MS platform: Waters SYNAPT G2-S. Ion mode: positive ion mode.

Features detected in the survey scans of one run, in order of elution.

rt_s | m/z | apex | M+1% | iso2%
1464 | 745.587 | 8.9e2 | - | -
1464 | 464.356 | 7.5e2 | - | -
1464 | 816.687 | 7.1e2 | 63 | -
1464 | 687.561 | 7.0e2 | 54 | -
1464 | 371.326 | 6.2e2 | - | -
1464 | 814.684 | 1.1e3 | - | -
1464 | 802.680 | 8.8e2 | - | -
1464 | 456.319 | 8.0e2 | - | -
1465 | 692.590 | 8.8e2 | - | -
1465 | 515.540 | 8.3e2 | 32 | -
1466 | 442.304 | 7.8e2 | - | -
1467 | 692.584 | 1.0e3 | - | -
1468 | 802.693 | 6.1e2 | - | -
1468 | 338.341 | 8.7e2 | - | -
1469 | 657.579 | 6.4e2 | 29 | -
1472 | 296.296 | 6.3e2 | - | -
1473 | 367.331 | 9.1e2 | - | -
1473 | 661.534 | 7.3e2 | - | -
1473 | 524.574 | 6.1e2 | - | -
1473 | 664.458 | 8.7e2 | - | -
1473 | 801.662 | 6.8e2 | - | -
1473 | 527.478 | 7.4e2 | 47 | -
1473 | 335.125 | 6.9e2 | - | -
1474 | 813.696 | 8.0e2 | - | -
1474 | 692.593 | 7.1e2 | - | -
1474 | 361.366 | 9.7e2 | - | -
1474 | 761.584 | 6.2e2 | - | -
1474 | 630.615 | 6.0e2 | - | -
1474 | 506.502 | 7.2e2 | - | -
1474 | 487.483 | 6.7e2 | - | -
1474 | 531.506 | 6.7e2 | - | -
1474 | 835.236 | 6.6e2 | - | -
1474 | 507.554 | 6.2e2 | - | -
1474 | 645.538 | 5.9e2 | - | -
1474 | 787.671 | 1.0e3 | 69 | -
1474 | 531.511 | 8.4e2 | - | -
1474 | 687.554 | 8.1e2 | - | -
1474 | 338.344 | 7.0e2 | - | -
1475 | 506.497 | 7.5e2 | - | -
1475 | 817.712 | 8.1e2 | - | -
